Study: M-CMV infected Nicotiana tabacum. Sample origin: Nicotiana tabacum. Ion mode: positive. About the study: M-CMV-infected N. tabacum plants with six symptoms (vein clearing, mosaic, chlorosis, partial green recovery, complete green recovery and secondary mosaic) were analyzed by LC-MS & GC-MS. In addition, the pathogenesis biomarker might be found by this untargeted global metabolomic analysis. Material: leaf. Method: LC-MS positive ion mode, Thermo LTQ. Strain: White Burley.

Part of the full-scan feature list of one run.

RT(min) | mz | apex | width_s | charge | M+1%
4.98 | 175.1 | 1.4e4 | 20 | - | -
4.98 | 485.4 | 1.4e4 | 13 | - | -
4.98 | 158.2 | 6.7e4 | 2 | - | -
4.98 | 919.8 | 5.5e4 | 3 | - | -
4.98 | 390.5 | 5.2e4 | 3 | - | -
4.98 | 460.4 | 2.1e4 | 5 | - | -
4.98 | 855.4 | 1.8e4 | 6 | - | -
4.98 | 575.1 | 1.6e4 | 5 | - | -
4.98 | 564.4 | 1.5e4 | 11 | - | -
4.98 | 569.8 | 1.4e4 | 5 | - | -
4.98 | 585.7 | 1.4e4 | 8 | - | -
4.99 | 502.2 | 7.0e4 | 2 | - | -
4.99 | 907.9 | 3.9e4 | 3 | - | -
4.99 | 368.3 | 1.8e4 | 3 | - | -
4.99 | 610.5 | 1.5e4 | 3 | - | -
4.99 | 178.1 | 1.4e4 | 9 | - | -
5.00 | 887.8 | 6.7e4 | 3 | 1 | 63
5.00 | 235.2 | 3.8e4 | 4 | - | -
5.00 | 342.2 | 3.6e4 | 2 | - | -
5.00 | 617.5 | 3.1e4 | 9 | - | -
5.00 | 921.8 | 2.9e4 | 3 | - | -
5.00 | 852.4 | 2.2e4 | 5 | - | -
5.00 | 242.4 | 2.1e4 | 2 | - | -
5.00 | 300.4 | 2.0e4 | 8 | - | -
5.00 | 645.6 | 1.6e4 | 9 | - | -
5.00 | 887.0 | 1.6e4 | 5 | - | -
5.01 | 183.1 | 6.5e4 | 2 | - | -
5.01 | 258.3 | 2.7e4 | 3 | - | -
5.01 | 324.3 | 2.4e4 | 4 | - | -
5.01 | 328.4 | 2.3e4 | 1 | - | -
5.01 | 612.3 | 1.8e4 | 3 | - | -
5.01 | 974.8 | 1.6e4 | 3 | - | -
5.01 | 268.2 | 1.6e4 | 7 | - | -
5.01 | 331.3 | 4.9e4 | 3 | - | -
5.01 | 461.5 | 3.0e4 | 2 | - | -
5.01 | 299.3 | 2.6e4 | 6 | - | -
5.01 | 457.4 | 2.5e4 | 2 | - | -
5.01 | 160.3 | 2.1e4 | 16 | - | -
5.01 | 848.5 | 2.0e4 | 3 | - | -
5.01 | 818.7 | 1.3e4 | 3 | - | -
5.02 | 266.2 | 6.4e4 | 2 | - | -
5.02 | 271.3 | 5.7e4 | 2 | - | -
5.02 | 291.3 | 2.6e4 | 3 | - | -
5.02 | 675.7 | 2.1e4 | 6 | - | -
5.02 | 267.2 | 2.0e4 | 2 | - | -
5.02 | 523.5 | 1.9e4 | 4 | - | -
5.02 | 733.6 | 1.7e4 | 4 | 1 | 75
5.02 | 684.1 | 1.5e4 | 8 | - | -
5.02 | 744.3 | 1.5e4 | 4 | - | -
5.02 | 259.3 | 1.4e4 | 3 | - | -
5.02 | 622.7 | 1.4e4 | 7 | - | -
5.03 | 244.2 | 6.8e4 | 2 | - | -
5.03 | 812.6 | 4.1e4 | 4 | 1 | 50
5.03 | 815.7 | 3.9e4 | 2 | 1 | 60
5.03 | 810.2 | 3.6e4 | 2 | - | -
5.03 | 188.1 | 3.0e4 | 13 | - | -
5.03 | 814.6 | 2.5e4 | 12 | - | -
5.03 | 506.5 | 2.0e4 | 4 | - | -
5.03 | 667.2 | 1.5e4 | 4 | - | -
5.03 | 525.5 | 3.4e4 | 11 | - | -
5.03 | 327.4 | 3.0e4 | 2 | - | -
5.03 | 237.1 | 2.0e4 | 12 | - | -
5.03 | 716.2 | 1.8e4 | 2 | - | -
5.03 | 621.5 | 1.7e4 | 14 | - | -
5.03 | 520.3 | 1.6e4 | 7 | - | -
5.03 | 760.4 | 1.4e4 | 3 | - | -
5.04 | 272.3 | 4.8e4 | 4 | - | -
5.04 | 669.5 | 4.6e4 | 3 | 1 | 56
5.04 | 355.5 | 4.2e4 | 4 | - | -
5.04 | 530.5 | 3.8e4 | 4 | - | -
5.04 | 664.2 | 3.3e4 | 3 | - | -
5.04 | 295.6 | 3.1e4 | 4 | - | -
5.04 | 541.8 | 3.0e4 | 3 | - | -
5.04 | 251.2 | 2.4e4 | 5 | - | -
5.04 | 908.4 | 2.2e4 | 3 | - | -
5.04 | 326.4 | 2.1e4 | 5 | - | -
5.04 | 595.5 | 1.9e4 | 1 | - | -
5.04 | 644.3 | 1.7e4 | 3 | - | -
5.04 | 850.6 | 1.7e4 | 5 | - | -
5.04 | 273.2 | 1.6e4 | 10 | - | -
5.04 | 852.2 | 1.5e4 | 3 | - | -
5.04 | 386.3 | 1.4e4 | 9 | - | -
5.05 | 313.2 | 2.9e4 | 3 | - | -
5.05 | 360.3 | 2.7e4 | 5 | - | -
5.05 | 706.5 | 2.6e4 | 3 | - | -
5.05 | 711.5 | 2.5e4 | 1 | - | -
5.05 | 314.4 | 2.3e4 | 5 | - | -
5.05 | 104.1 | 2.2e4 | 19 | - | -
5.05 | 812.1 | 1.8e4 | 4 | - | -
5.05 | 547.3 | 1.6e4 | 5 | - | -
5.05 | 551.4 | 1.5e4 | 3 | - | -
5.05 | 255.2 | 1.4e4 | 13 | - | -
5.05 | 651.7 | 1.3e4 | 6 | - | -
5.06 | 880.0 | 4.5e4 | 6 | - | -
5.06 | 416.2 | 2.7e4 | 2 | - | -
5.06 | 421.3 | 2.7e4 | 2 | - | -
5.06 | 483.3 | 2.4e4 | 2 | - | -
5.06 | 997.1 | 1.6e4 | 2 | 1 | 68
5.06 | 691.5 | 1.5e4 | 7 | - | -
5.06 | 694.2 | 1.3e4 | 4 | - | -
5.06 | 298.5 | 6.6e4 | 2 | - | -
5.06 | 638.1 | 6.3e4 | 2 | 1 | 42
5.06 | 639.3 | 5.8e4 | 3 | 1 | 34
5.06 | 458.0 | 5.1e4 | 2 | - | -
5.06 | 338.2 | 4.8e4 | 5 | - | -
5.06 | 643.5 | 4.3e4 | 3 | - | -
5.06 | 635.5 | 4.2e4 | 2 | 1 | 36
5.06 | 633.5 | 3.8e4 | 3 | - | -
5.06 | 437.5 | 3.6e4 | 2 | - | -
5.06 | 634.3 | 3.4e4 | 2 | - | -
5.06 | 792.5 | 3.0e4 | 5 | - | -
5.06 | 630.2 | 2.9e4 | 2 | - | -
5.06 | 480.4 | 2.7e4 | 2 | - | -
5.06 | 661.4 | 2.3e4 | 4 | - | -
5.06 | 484.2 | 2.3e4 | 3 | - | -
5.06 | 513.3 | 2.2e4 | 5 | - | -
5.06 | 352.3 | 2.2e4 | 3 | - | -
5.06 | 418.5 | 2.0e4 | 3 | - | -
5.06 | 671.8 | 1.9e4 | 3 | - | -
5.06 | 463.3 | 1.9e4 | 5 | - | -
5.06 | 466.3 | 1.8e4 | 7 | - | -
5.06 | 365.4 | 1.8e4 | 11 | - | -
5.06 | 866.0 | 1.7e4 | 5 | - | -
5.06 | 765.3 | 1.6e4 | 3 | - | -
5.06 | 679.6 | 1.4e4 | 3 | - | -
5.06 | 459.4 | 1.4e4 | 8 | - | -
5.07 | 991.7 | 3.0e4 | 2 | - | -
5.07 | 257.1 | 2.9e4 | 3 | - | -
5.07 | 297.2 | 2.7e4 | 5 | - | -
5.07 | 481.3 | 1.5e4 | 3 | - | -
5.07 | 865.5 | 1.5e4 | 7 | - | -
5.07 | 858.0 | 1.4e4 | 4 | - | -
5.08 | 371.4 | 3.0e4 | 3 | - | -
5.08 | 598.2 | 2.7e4 | 2 | - | -
5.08 | 879.4 | 2.6e4 | 4 | - | -
5.08 | 603.5 | 2.1e4 | 3 | - | -
5.08 | 604.6 | 1.9e4 | 3 | 1 | 51
5.08 | 212.3 | 1.4e4 | 12 | - | -
5.08 | 356.5 | 7.1e4 | 2 | - | -
5.08 | 312.2 | 4.7e4 | 2 | - | -
5.08 | 840.5 | 3.9e4 | 2 | 1 | 59
5.08 | 250.1 | 2.6e4 | 3 | - | -
5.09 | 344.3 | 5.4e4 | 3 | - | -
5.09 | 659.5 | 3.7e4 | 4 | 1 | 55
5.09 | 654.3 | 2.2e4 | 1 | - | -
5.09 | 789.1 | 1.4e4 | 9 | - | -
5.10 | 359.3 | 5.5e4 | 2 | - | -
5.10 | 381.4 | 4.4e4 | 3 | - | -
5.10 | 243.3 | 3.7e4 | 2 | - | -
5.10 | 863.6 | 1.7e4 | 5 | - | -
5.10 | 583.6 | 1.5e4 | 7 | - | -
5.11 | 715.6 | 7.3e4 | 2 | 1 | 49
5.11 | 710.3 | 4.4e4 | 2 | 1 | 40
5.11 | 219.2 | 2.1e4 | 5 | - | -
5.11 | 637.7 | 1.9e4 | 6 | - | -
5.11 | 567.4 | 1.8e4 | 3 | - | -
5.11 | 613.3 | 1.8e4 | 11 | - | -
5.11 | 713.8 | 1.7e4 | 3 | - | -
5.11 | 376.4 | 1.7e4 | 7 | - | -
5.11 | 797.7 | 1.5e4 | 3 | - | -
5.11 | 708.7 | 1.5e4 | 8 | - | -
5.11 | 685.1 | 1.4e4 | 7 | - | -
5.11 | 752.4 | 1.4e4 | 2 | - | -
5.11 | 308.4 | 1.4e4 | 2 | - | -
5.11 | 814.1 | 1.3e4 | 3 | - | -
5.11 | 254.2 | 3.8e4 | 2 | - | -
5.11 | 709.7 | 3.4e4 | 2 | - | -
5.11 | 656.7 | 2.0e4 | 2 | - | -
5.11 | 269.2 | 2.0e4 | 9 | - | -
5.11 | 728.5 | 1.8e4 | 2 | - | -
5.11 | 735.4 | 1.5e4 | 4 | - | -
5.12 | 645.2 | 5.4e4 | 3 | - | -
5.12 | 315.1 | 5.4e4 | 2 | - | -
5.12 | 441.5 | 4.9e4 | 2 | 1 | 30
5.12 | 609.6 | 4.6e4 | 2 | - | -
5.12 | 666.9 | 3.0e4 | 3 | - | -
5.12 | 615.4 | 2.5e4 | 2 | - | -
5.12 | 980.7 | 2.1e4 | 2 | - | -
5.13 | 294.2 | 6.2e4 | 2 | - | -
5.13 | 745.8 | 5.0e4 | 3 | - | -
5.13 | 358.6 | 4.5e4 | 1 | - | -
5.13 | 746.6 | 4.1e4 | 1 | - | -
5.13 | 855.0 | 2.6e4 | 3 | - | -
5.13 | 945.9 | 1.9e4 | 4 | - | -
5.13 | 754.0 | 1.5e4 | 4 | - | -
5.13 | 942.6 | 1.5e4 | 4 | - | -
5.13 | 502.3 | 4.4e4 | 2 | - | -
5.13 | 460.3 | 4.0e4 | 2 | 1 | 40
5.13 | 794.5 | 3.9e4 | 3 | - | -
5.13 | 415.4 | 3.8e4 | 1 | - | -
5.13 | 446.3 | 3.4e4 | 2 | 1 | 37
5.13 | 149.1 | 3.1e4 | 2 | - | -
5.13 | 774.7 | 2.5e4 | 2 | 1 | 59
5.13 | 430.5 | 2.0e4 | 2 | - | -
5.13 | 867.8 | 1.9e4 | 2 | - | -
5.13 | 902.8 | 1.8e4 | 2 | - | -
5.13 | 453.4 | 1.7e4 | 2 | - | -
5.14 | 879.9 | 7.5e4 | 2 | - | -
5.14 | 799.7 | 5.8e4 | 2 | - | -
5.14 | 577.2 | 4.3e4 | 2 | - | -
